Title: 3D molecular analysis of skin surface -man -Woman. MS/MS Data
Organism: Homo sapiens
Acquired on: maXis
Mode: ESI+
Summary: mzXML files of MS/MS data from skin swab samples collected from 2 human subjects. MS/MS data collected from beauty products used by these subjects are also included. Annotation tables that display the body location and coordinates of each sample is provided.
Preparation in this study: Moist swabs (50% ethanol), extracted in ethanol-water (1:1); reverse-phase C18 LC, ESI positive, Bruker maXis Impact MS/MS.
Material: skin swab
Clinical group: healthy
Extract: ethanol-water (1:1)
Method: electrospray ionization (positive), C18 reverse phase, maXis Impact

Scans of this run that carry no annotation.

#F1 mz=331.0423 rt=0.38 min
strong (>30%): 201.0892 285.2747 203.0695 132.1002 218.1246 186.1207 126.0192 187.1671 241.9765 314.2252 118.0642 185.1255 173.0813 186.0770 149.9890 159.0894 111.1162 152.0064 215.1312 267.2771 221.1179 313.1781 264.1468 118.0858 213.0958 237.0489 311.1321 243.9213

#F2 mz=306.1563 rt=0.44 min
strong (>30%): 132.1015 219.1314 147.0782 175.0696 201.1231 288.1534 124.0788 99.0547 217.0040 270.1555 219.0308 217.1147 102.0589 129.0660 176.0788 173.1284 175.1532 160.1353 174.1328
medium (5-30%): 266.0164 135.1805 159.0016 229.1157 214.9912 220.1455 174.1538 242.1468 288.1159

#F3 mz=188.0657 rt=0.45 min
strong (>30%): 146.0585 115.0543 132.1048 147.0642 143.1164 143.0765 114.9668 118.0653 144.0785 128.9877 142.0258 130.0504 170.0058 114.0554 169.0885 171.1182
medium (5-30%): 140.0712 132.0453 113.0291 170.0603 152.0163 142.0637

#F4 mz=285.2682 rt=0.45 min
strong (>30%): 247.2363 282.2015 198.0783 153.0116 283.1618 185.9983 166.0847 227.0999 173.0892 129.1029 110.0720 136.0055 265.2482 167.0016 267.0983 269.1218 240.7306 246.0425 243.7908 283.0145 179.9926
medium (5-30%): 225.0891 243.0643 199.2508 163.1028 114.9263

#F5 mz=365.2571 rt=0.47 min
strong (>30%): 365.2621 120.0816 160.1264 232.1593 273.0866 285.0201 316.9759 114.1277 252.1008 131.0697
medium (5-30%): 109.0887 115.0885 172.0384 239.0694 306.1643 205.0945 116.1069 145.0657 188.0694 235.1135 306.2549 230.0786 185.0794 217.0503 194.8984 90.1044 167.0659 162.1284

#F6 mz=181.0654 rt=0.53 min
strong (>30%): 144.0274 163.0013 165.0631 100.9053 97.9724 124.0522 138.1186 120.0489 113.0366 147.0523 112.1107
medium (5-30%): 135.0002

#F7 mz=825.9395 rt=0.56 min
strong (>30%): 147.0787 580.6769 822.0177 661.3801 375.9009 580.9406 543.9540 486.2160 590.0317 729.9877 336.8749 614.8926 696.9645 469.9130 208.1171 589.8818 665.7476
medium (5-30%): 228.8366 562.4746 266.8805 823.2074 307.8478

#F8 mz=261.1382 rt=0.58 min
strong (>30%): 261.1361 132.1017 142.0518 121.0999 166.9758 131.0000 250.1108 175.0294 213.0871 198.1063 243.1317 245.1006 246.1017 174.9899 218.1628 242.1808 114.0532 213.9798 244.1167 197.1328 205.7953
medium (5-30%): 220.0834 200.9990 198.2324

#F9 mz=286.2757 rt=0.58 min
strong (>30%): 286.2799 229.1189 253.1096 205.1164 227.1724 227.0728
medium (5-30%): 146.1173 116.0683 153.1593 151.0340 124.9714 269.1544 138.9782 87.9806 112.0748 239.1492 249.1832 250.1517 132.1002 250.0290 226.9319 283.7246 267.2479 226.1352 131.0319 131.0843 116.8866 229.8250

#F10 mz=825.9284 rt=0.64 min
strong (>30%): 726.3043 621.8456 213.9800 761.6981 188.0695 821.9921 414.7522 695.3477 231.1726 233.0007 642.8021 159.0795 616.0234 695.0014 734.8405 442.7562 660.9301 731.0369 642.8475 364.6547 426.1200 466.1935 531.2473 716.2567 467.7846 396.2596 742.9329 697.3380

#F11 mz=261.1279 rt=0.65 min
strong (>30%): 164.9839 220.9317 114.0627 195.9277 164.9225 201.0894 244.1189 244.9513 259.0857 151.0805 132.1071 199.9228 131.8237 204.0918

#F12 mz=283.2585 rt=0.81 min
strong (>30%): 222.0422 191.1769 185.1525 159.1371 246.2330 283.2612 111.1141 221.0322 93.0715 163.0368 163.9757 236.0023 265.2510 123.1164 159.0141 203.0128 241.9704 243.1295 243.9338 135.1158 241.2126
medium (5-30%): 246.1674

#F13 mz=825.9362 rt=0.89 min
strong (>30%): 654.9832 235.0617 639.7833 188.0749 538.8007 271.0777 517.1415 526.8896 337.0796 734.6839 349.1216 540.8027 685.2670
medium (5-30%): 566.8584 239.8238

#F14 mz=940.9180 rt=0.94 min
strong (>30%): 835.8053 668.0244 205.1137 622.2177 811.5727 337.9496 737.0267 610.6267 757.9075 833.2930 654.8304 672.3879 921.8459
medium (5-30%): 928.0192 322.0340

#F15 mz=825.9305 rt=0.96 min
strong (>30%): 205.0823 559.3594 513.8342 649.8849 588.9206 823.0135 696.0351 558.9124 677.2162 731.1389 738.6268 435.9154 668.8939 717.9298 632.9810 544.7249 780.6917 822.0261 737.5887 576.5555 568.8785 682.5660
medium (5-30%): 575.5430 472.9637

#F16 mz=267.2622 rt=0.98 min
strong (>30%): 177.0071 205.0936 109.1032 151.0658 265.1505 201.9509 225.0174 265.2542 100.9892 228.0185 95.0846 188.0828 193.1880 124.0832 237.0459 207.0648
medium (5-30%): 247.0831 163.1536 235.0952 225.2264 98.9755 111.1120 140.0053 211.0065 221.0440 221.0233 265.1732 207.2309

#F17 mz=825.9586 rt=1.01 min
strong (>30%): 825.9615 245.9333 357.9218 408.2930 583.9402 315.9033 158.0945 299.9322
medium (5-30%): 337.9037 691.9146 293.2391 261.8975 583.4857 599.9780 610.8431 501.9007 677.9829 581.9485 207.1623 650.5192 360.8833 694.1411 822.0148
weak (<5%): 276.9676

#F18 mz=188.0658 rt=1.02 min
strong (>30%): 188.0695
medium (5-30%): 146.0619 118.0598 182.0839 129.9795 175.0295 112.0264 132.0843 145.9268 170.9777 95.9735 117.0761 149.9721 142.0709 178.9663 114.0895 143.0736 127.0759 147.9707 186.1260 164.9839 136.9191 147.0643 147.8981
weak (<5%): 163.9656 170.0656 128.1618 146.1607

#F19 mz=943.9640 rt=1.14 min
strong (>30%): 368.7855 487.8762 385.7804 740.9595 769.9639 897.5914 702.9349 636.5206 786.8142 315.8890 827.8331 492.7983 516.9061 851.7943
medium (5-30%): 927.7038

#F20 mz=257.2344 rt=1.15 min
strong (>30%): 115.1056 199.1469 217.0737 129.0984 116.1198 196.9571 229.1166 93.1118 213.1249
medium (5-30%): 121.1043 191.0558

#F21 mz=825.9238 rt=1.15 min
strong (>30%): 615.7762 656.8076 780.8862 715.2341 619.9313 714.9149 627.8245 776.1776 182.0677 735.8223 815.5174 413.2093
medium (5-30%): 149.9891

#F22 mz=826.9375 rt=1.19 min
strong (>30%): 299.9390 319.9294 708.4009 583.9230 584.8419 469.9411 780.2689 467.9092 556.6281 389.7932 693.9207 821.9802 246.9142 488.9052 203.9212 816.6713 690.9620 249.0545 254.9143 469.9044 505.8046 693.9626 473.6605 690.7371
medium (5-30%): 120.0249 314.9100

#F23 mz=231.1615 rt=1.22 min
strong (>30%): 183.1137 192.1411 229.1179 132.1048 185.1633 188.0311 91.0514 179.1473 128.9536 109.0970 216.1540 214.0992 191.9398
medium (5-30%): 100.9292 124.9715 213.1539 229.2220 197.2502 119.0870
weak (<5%): 175.0900

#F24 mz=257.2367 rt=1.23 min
strong (>30%): 239.1486 156.1364 177.1711 201.1965 129.0961 128.9830 166.9789 127.1432 133.0809 126.9772 111.0826 184.1681 238.0120 241.1353 135.1181 153.1322 204.0860 137.1241 177.1155 210.9805 238.9616 233.0370 255.0573 186.0010 189.9544

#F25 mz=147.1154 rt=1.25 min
strong (>30%): 100.0952 120.1089 129.1138 112.9889 138.1162 111.1057 145.1232 134.0354
medium (5-30%): 102.0901 128.0738

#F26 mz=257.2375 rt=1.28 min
strong (>30%): 239.1462 179.9846 237.2163 125.0939 97.0671 91.0552 166.9733 186.0553 197.1412 225.8062 215.2013 245.1101 167.0376 196.8675 238.2239 255.1272 214.9532 187.1617 153.1249 159.0216 176.8587 199.1413 221.2304 228.8968
medium (5-30%): 221.0322 219.9359 213.0087 163.0723

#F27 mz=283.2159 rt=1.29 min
strong (>30%): 177.1658 229.2190 202.9845 265.2527 175.1532 247.2457 130.9978 248.2387 146.9725 153.1249 221.0322 195.1791 225.2234 156.0767 143.1021 222.0125 167.0839 194.0048 197.1105 246.0737 267.1764 281.1695 132.9593 201.0950 281.2529 231.8750
medium (5-30%): 131.0935

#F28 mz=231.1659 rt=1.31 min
strong (>30%): 231.1664 229.1166 211.1106 211.1337 188.0639 215.1313 144.9569 209.0558 98.9889 161.9637 185.1688 226.9740 152.9722 132.1001
medium (5-30%): 146.9605 196.1255 200.9991 229.2311 112.0285 213.1249 158.9589 184.1169 116.0769 179.1473 192.9806 179.9713 182.8957 183.1174

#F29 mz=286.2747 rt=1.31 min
strong (>30%): 286.2763 134.1068 164.1720 201.0329 128.1054 167.9932 268.0684 130.1201 95.0885 244.9637 155.8456 171.1156 187.1699 230.0876 153.1273 193.9910 215.2043 131.9699 215.0350 229.2070 178.1658
medium (5-30%): 98.9537 243.2226

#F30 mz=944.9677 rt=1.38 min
strong (>30%): 207.0791 909.0750 378.8195 328.9414 558.8228 174.9452 599.1397 874.2075 286.0456 172.0462 619.4308 596.7844 856.5750 922.0330 936.3185 763.7202
medium (5-30%): 205.1136
